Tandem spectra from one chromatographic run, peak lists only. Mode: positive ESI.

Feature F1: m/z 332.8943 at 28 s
1) 136.9404;100
2) 234.9170;73
3) 332.8938;16
4) 272.9469;2
5) 176.8761;1

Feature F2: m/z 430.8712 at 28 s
1) 234.9178;100
2) 136.9404;79
3) 332.8920;63
4) 371.0026;12
5) 369.0142;8
6) 289.0637;4
7) 333.0564;3
8) 371.0444;3
9) 371.0214;3
10) 272.9471;2
11) 430.8759;2
12) 176.8729;2
13) 234.1935;2
14) 333.1476;2
15) 413.2894;1
16) 394.9730;1
17) 371.1081;1
18) 272.8741;1
19) 333.1656;1

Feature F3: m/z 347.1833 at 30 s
1) 347.1813;100
2) 303.0350;37
3) 285.0202;16
4) 259.0374;9
5) 116.1262;8
6) 286.9996;7
7) 197.0439;6
8) 287.1563;5
9) 143.0145;5
10) 166.9532;5
11) 182.9648;4
12) 257.0325;4
13) 141.9969;4
14) 199.0228;4
15) 329.0150;4
16) 302.9858;4
17) 302.0264;4
18) 72.0812;4
19) 315.1375;4
20) 215.0609;4
21) 243.0052;4
22) 289.2582;4
23) 173.9878;3
24) 195.0260;3
25) 100.0903;3
26) 239.1231;3
27) 215.0532;3
28) 243.0163;3
29) 136.9389;3
30) 196.0432;3
31) 171.0079;3
32) 249.0553;3
33) 247.0532;3
34) 172.0150;3
35) 213.0328;2
36) 143.9824;2

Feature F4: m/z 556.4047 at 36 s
1) 556.4060;100
2) 398.2401;42
3) 452.1712;37
4) 414.2214;25
5) 496.2123;12
6) 115.0746;9
7) 414.1994;7
8) 539.3820;7
9) 414.2526;6
10) 117.0903;6
11) 173.1138;5
12) 554.6436;4
13) 539.4071;4
14) 521.4008;4
15) 514.1174;4
16) 495.9571;4
17) 170.0984;4
18) 59.0570;3
19) 233.1801;3
20) 175.1356;3
21) 170.1242;3
22) 97.0650;3
23) 539.2940;3
24) 520.8611;3
25) 231.1577;3
26) 376.2664;2
27) 371.2297;2
28) 319.1139;2
29) 521.3718;1
30) 481.6913;1
31) 175.1251;1
32) 89.0599;1
33) 57.0388;1

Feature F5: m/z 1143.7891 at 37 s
1) 393.2873;100
2) 768.5399;79
3) 376.2604;55
4) 751.5138;29
5) 1143.7959;20
6) 392.0372;1

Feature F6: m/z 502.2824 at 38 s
1) 502.2818;100
2) 415.2131;20
3) 88.0760;19
4) 119.0867;11
5) 485.3529;8
6) 485.3275;4
7) 441.9278;3
8) 319.2196;2
9) 281.1375;2
10) 217.0166;1
11) 441.9485;1
12) 415.2494;1
13) 383.9814;1
14) 135.0785;1
15) 263.1201;1
16) 91.0579;1
17) 117.0920;1
18) 467.3642;1
19) 431.3306;1

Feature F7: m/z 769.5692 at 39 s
1) 376.2597;100
2) 377.2636;97
3) 394.2906;58
4) 393.2866;54
5) 752.5149;18

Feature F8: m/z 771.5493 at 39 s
1) 377.2628;100
2) 378.2671;77
3) 394.2910;43
4) 376.2611;40
5) 395.2928;38
6) 771.5497;36
7) 379.2687;35
8) 393.2862;20
9) 396.2954;17
10) 754.5198;10
11) 754.5521;3
12) 356.2821;2
13) 303.1926;1
14) 378.4099;1
15) 357.2805;1
16) 415.2063;1
17) 414.2009;1
18) 583.8459;1
19) 415.2159;1

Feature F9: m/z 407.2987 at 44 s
1) 390.2761;100
2) 407.2997;11
3) 376.2571;11
4) 347.0233;11
5) 346.0232;4
6) 287.1413;3
7) 292.2014;2
8) 316.1958;2
9) 307.2006;2
10) 302.1814;2
11) 372.2997;2
12) 372.2664;2
13) 306.2206;2
14) 390.2084;2
15) 362.9533;1
16) 316.2102;1
17) 329.0034;1
18) 389.3092;1
19) 218.1376;1
20) 389.0275;1
21) 209.1328;1

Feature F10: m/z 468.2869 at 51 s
1) 468.2922;100
2) 100.1132;19
3) 283.1847;18
4) 451.1531;14
5) 451.3544;12
6) 451.3716;9
7) 433.3168;8
8) 415.0319;7
9) 83.0895;7
10) 177.1126;6
11) 451.3285;6
12) 159.1200;6
13) 415.3037;6
14) 395.1180;5
15) 387.3290;5
16) 89.0586;5
17) 257.2483;4
18) 395.0990;4
19) 274.2846;3
20) 259.2385;3
21) 239.1535;3
22) 55.0580;3
23) 195.0346;3
24) 433.3447;2
25) 408.8033;2
26) 161.1318;1

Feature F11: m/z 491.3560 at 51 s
1) 491.3562;100
2) 392.2534;42
3) 308.1978;30
4) 374.2463;21
5) 208.9568;17
6) 59.0629;13
7) 100.1128;12
8) 392.2671;10
9) 207.1190;8
10) 195.0353;5
11) 430.8803;5
12) 430.8978;5
13) 409.1287;5
14) 431.0049;3
15) 290.1950;3
16) 210.9489;2
17) 195.0293;2
18) 123.0572;1
19) 98.9845;1

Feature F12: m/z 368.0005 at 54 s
1) 367.9970;100
2) 278.0148;44
3) 333.2750;25
4) 321.9897;11
5) 259.0726;5
6) 206.9322;4
7) 164.9532;4
8) 307.9850;3
9) 234.0229;2
10) 59.0645;1

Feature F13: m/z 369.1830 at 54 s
1) 313.1157;100
2) 83.0498;18
3) 175.0172;12
4) 309.1589;9
5) 313.0934;7
6) 227.0453;6
7) 55.0599;5
8) 59.0631;5
9) 351.3088;5
10) 257.0616;4
11) 57.0722;4
12) 251.1281;2
13) 129.0673;2
14) 128.0767;1

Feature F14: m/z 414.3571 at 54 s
1) 414.3581;100
2) 100.1140;78
3) 369.1871;17
4) 263.1296;13
5) 396.2145;12
6) 232.9780;12
7) 354.0167;12
8) 379.3189;8
9) 83.0836;8
10) 361.2683;7
11) 354.2193;7
12) 354.0520;7
13) 88.0773;6
14) 119.0897;5
15) 294.0000;5
16) 294.0169;5
17) 293.0099;5
18) 233.9839;4
19) 107.0821;4
20) 119.0800;3
21) 133.0661;3
22) 129.0513;3

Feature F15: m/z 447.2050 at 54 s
1) 447.2097;100
2) 429.8924;98
3) 98.9861;35
4) 365.1413;34
5) 195.0327;27
6) 319.9205;27
7) 429.9172;24
8) 209.9550;19
9) 208.9502;18
10) 318.9176;17
11) 165.0284;10
12) 365.1234;10
13) 353.1908;10
14) 253.0810;9
15) 241.0627;9
16) 59.0641;8
17) 429.3346;7
18) 297.1275;6
19) 116.9669;5
20) 430.9254;5
21) 430.2080;5
22) 353.1773;4
23) 318.9292;4
24) 59.0791;4
25) 208.9658;3
26) 165.0415;3
27) 411.3209;2
28) 99.9834;2
29) 319.9450;2
30) 253.0945;2

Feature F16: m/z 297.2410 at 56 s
1) 280.1746;100
2) 297.2402;83
3) 279.2273;56
4) 281.0531;55
5) 248.9977;39
6) 191.1850;34
7) 121.1030;23
8) 195.0289;15
9) 195.9235;15
10) 169.1321;14
11) 281.0778;14
12) 150.0233;13
13) 239.0914;13
14) 59.0629;13
15) 93.0724;10
16) 135.0927;9
17) 279.2442;9
18) 67.0530;9
19) 195.0446;8
20) 116.9671;6
21) 109.1086;6
22) 59.0575;4
23) 209.1971;4
24) 149.0232;3
25) 136.9014;3
26) 135.1140;3

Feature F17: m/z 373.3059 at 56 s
1) 373.3115;100
2) 59.0622;50
3) 271.9434;14
4) 356.1169;11
5) 358.1308;5
6) 356.2264;5
7) 313.1010;5
8) 85.0280;4
9) 338.2979;3
10) 245.2176;3
11) 57.0718;2
12) 356.2152;2

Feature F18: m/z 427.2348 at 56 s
1) 427.2354;100
2) 59.0638;33
3) 390.9844;8
4) 232.9855;7
5) 344.9964;5
6) 195.0341;4
7) 409.3234;4
8) 100.1183;4
9) 366.8961;4
10) 233.0006;3
11) 262.9718;2
12) 367.1421;1
13) 323.0404;1

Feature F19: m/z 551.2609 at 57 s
1) 551.2598;100
2) 272.2553;25
3) 405.9546;20
4) 273.2565;19
5) 516.3872;13
6) 59.0640;9
7) 451.1799;6
8) 273.2829;5

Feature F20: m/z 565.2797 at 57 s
1) 565.2858;100
2) 371.0564;29
3) 195.0361;11
4) 509.2202;8
5) 506.2317;6
6) 59.0638;5
7) 505.2971;5
8) 449.1537;4
9) 506.2562;4
10) 311.0093;3
11) 505.2265;2
12) 530.3706;2
13) 505.3249;2
14) 451.1739;2
15) 401.0233;2
16) 384.9757;2
17) 353.0445;2
18) 310.9884;2
19) 509.1980;1
20) 459.2240;1
21) 453.9466;1
22) 444.9851;1
23) 445.0003;1
24) 329.0060;1
25) 372.4125;1
26) 294.2446;1
27) 272.2468;1
28) 449.1357;1
29) 382.2557;1
30) 505.1512;1
31) 116.9648;1
32) 116.9770;1

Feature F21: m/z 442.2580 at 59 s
1) 442.2603;100
2) 100.1117;95
3) 83.0876;10
4) 407.3200;8
5) 338.9898;7
6) 155.0271;5
7) 272.2688;5
8) 55.0582;3
9) 425.2487;2
10) 407.2563;2
11) 59.0628;2
12) 389.3149;1
13) 96.1146;1

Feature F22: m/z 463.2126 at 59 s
1) 463.2121;100
2) 376.2592;24
3) 59.0629;23
4) 365.1337;13
5) 381.1100;13
6) 376.2850;6
7) 403.1414;3
8) 359.2051;3
9) 342.9954;3
10) 342.0264;3
11) 281.0586;2
12) 446.2230;2
13) 342.9758;2
14) 342.0094;2
15) 195.0346;1
16) 427.2169;1
17) 292.1998;1
18) 181.0856;1

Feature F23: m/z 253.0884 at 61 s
1) 195.0359;100
2) 116.9681;68
3) 59.0626;29
4) 253.0896;11
5) 134.9795;5
6) 88.9360;4
7) 114.9525;3
8) 152.9881;2

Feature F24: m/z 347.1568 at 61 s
1) 272.2599;100
2) 198.1279;94
3) 265.1080;72
4) 91.0555;69
5) 59.0624;27
6) 237.0739;18
7) 220.9617;18
8) 303.0293;15
9) 303.0490;15
10) 285.0145;15
11) 116.9651;14
12) 139.0059;14
13) 198.1525;12
14) 106.0653;6
15) 329.0084;5
16) 284.0218;5
17) 259.0443;5
18) 195.0299;4
19) 165.0666;4
20) 119.0622;3
21) 98.9806;3

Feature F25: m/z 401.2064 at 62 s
1) 59.0625;100
2) 401.2020;88
3) 296.9527;7
4) 88.0756;4
5) 214.9549;3
6) 383.3187;2
7) 59.0855;2
8) 296.9727;2
9) 239.1396;1

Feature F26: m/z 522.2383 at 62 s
1) 449.1476;100
2) 393.0877;40
3) 522.2376;14
4) 505.2181;12
5) 337.0233;9
6) 466.1848;3
7) 261.0011;2
8) 385.1597;2
9) 260.9840;2
10) 447.7128;1

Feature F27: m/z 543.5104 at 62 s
1) 272.2579;100
2) 184.0737;78
3) 525.3176;29
4) 543.5102;27
5) 185.0771;18
6) 104.1074;14
7) 125.0003;4
8) 105.1113;3
9) 526.8906;3
10) 86.0966;3
11) 254.2466;2
12) 541.5906;2
13) 258.1114;2

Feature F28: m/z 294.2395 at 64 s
1) 195.0364;100
2) 294.2410;56
3) 116.9685;45
4) 161.0956;34
5) 221.1166;18
6) 203.1074;16
7) 277.1814;13
8) 277.2389;8
9) 157.0510;7
10) 147.0818;5
11) 134.9754;5
12) 126.0561;4
13) 238.1478;4
14) 277.1246;4
15) 235.1652;4
16) 277.2142;3
17) 146.8747;3
18) 179.1111;3
19) 148.8870;3
20) 115.0421;2
21) 114.9542;2
22) 175.1105;2
23) 128.0594;2
24) 233.9830;2
25) 100.1195;2
26) 217.1558;2
27) 125.0418;2
28) 151.0962;2
29) 171.1755;2
30) 259.1965;2
31) 88.9403;1
32) 135.0753;1
33) 203.0859;1
34) 182.0764;1
35) 177.0254;1
36) 133.1052;1

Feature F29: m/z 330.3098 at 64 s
1) 149.0230;100
2) 272.2596;94
3) 91.0556;69
4) 313.1432;49
5) 205.0863;28
6) 100.0768;11
7) 254.2491;6
8) 239.0662;4
9) 277.2147;3
10) 65.0397;2
11) 313.2332;1
12) 295.2213;1
13) 121.0269;1

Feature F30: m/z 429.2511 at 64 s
1) 429.2551;100
2) 59.0635;39
3) 420.7818;26
4) 268.2672;25
5) 371.0607;23
6) 195.0397;14
7) 369.0037;12
8) 237.0803;10
9) 383.3395;9
10) 371.3375;9
11) 369.0267;9
12) 116.9639;9
13) 145.1013;8
14) 87.0474;8
15) 383.3223;6
16) 331.0352;6
17) 295.2003;6
18) 412.2891;3
19) 371.3260;3
20) 371.0357;3
21) 369.1189;3
22) 267.0140;3

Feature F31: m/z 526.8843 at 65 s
1) 471.1395;100
2) 226.0741;69
3) 221.1568;68
4) 327.1870;42
5) 177.1118;15
6) 89.0570;11

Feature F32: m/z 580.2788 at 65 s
1) 580.2751;100
2) 521.2029;28
3) 272.2564;15
4) 341.1854;4
5) 104.1089;3
6) 59.0671;2
7) 563.4500;1

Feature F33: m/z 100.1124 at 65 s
1) 55.0571;100
2) 83.0873;64
3) 100.1138;53
4) 53.0395;3
5) 55.0856;2
6) 59.0646;2

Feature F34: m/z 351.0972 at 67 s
1) 351.0955;100
2) 277.0878;86
3) 193.0665;45
4) 319.2248;29
5) 233.0540;22
6) 259.0760;17
7) 193.0543;14
8) 231.0783;14
9) 240.2460;13
10) 196.9255;12
11) 319.2138;11
12) 221.0676;9
13) 149.0300;8
14) 59.0607;6

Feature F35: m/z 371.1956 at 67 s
1) 59.0625;100
2) 195.0390;37
3) 268.2628;21
4) 116.9691;14
5) 268.2771;12
6) 329.0066;9
7) 284.2869;5
8) 280.0954;5
9) 232.9801;4
10) 175.0228;4
11) 315.1457;2
12) 116.9611;2

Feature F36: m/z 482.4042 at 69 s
1) 184.0729;100
2) 482.3975;97
3) 283.1767;50
4) 465.3632;27
5) 465.3810;23
6) 279.2307;23
7) 447.3435;18
8) 429.3331;17
9) 411.3220;15
10) 133.0850;11
11) 89.0592;10
12) 207.0325;8
13) 464.3288;8
14) 177.1153;8
15) 387.3351;8
16) 301.1975;7
17) 465.3336;6
18) 447.3097;6
19) 223.0663;6
20) 299.0643;5
21) 281.0607;5
22) 257.1914;5
23) 480.8870;4
24) 465.4052;4
25) 195.0394;4
26) 429.3558;4
27) 401.3419;4
28) 283.1968;3
29) 125.0035;3
30) 86.0934;3
31) 124.9982;2
32) 317.2319;2
33) 265.1649;2
34) 239.1521;1

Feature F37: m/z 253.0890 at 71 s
1) 195.0360;100
2) 116.9681;56
3) 59.0621;29
4) 253.0898;12
5) 134.9796;5
6) 114.9522;3
7) 152.9865;3
8) 88.9359;2

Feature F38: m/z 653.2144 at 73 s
1) 653.2172;100
2) 59.0627;14
3) 592.2920;4
4) 448.9776;1

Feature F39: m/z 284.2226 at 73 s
1) 284.2213;100
2) 267.1713;62
3) 98.9846;52
4) 155.0485;24
5) 211.1095;21
6) 114.9604;10
7) 207.1686;7
8) 116.0340;6
9) 267.2398;4
10) 133.0852;4
11) 235.1656;4
12) 80.9740;4
13) 221.2258;3
14) 138.9623;2
15) 138.9723;2
16) 102.9645;2
17) 71.0837;1
18) 267.2301;1
19) 177.1323;1
20) 70.0294;1

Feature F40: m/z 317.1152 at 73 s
1) 317.1129;100
2) 256.9654;87
3) 274.9760;40
4) 300.2583;36
5) 246.2294;20
6) 264.2423;16
7) 196.9153;13
8) 282.2653;11
9) 259.1724;10
10) 136.9251;9
11) 300.2200;8
12) 300.1222;8
13) 196.9411;4
14) 180.1617;2
15) 98.9803;2

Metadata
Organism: Homo sapiens
Sample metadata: clinical group: healthy control; method: positive mode QTOF; material: fasted plasma
Dataset: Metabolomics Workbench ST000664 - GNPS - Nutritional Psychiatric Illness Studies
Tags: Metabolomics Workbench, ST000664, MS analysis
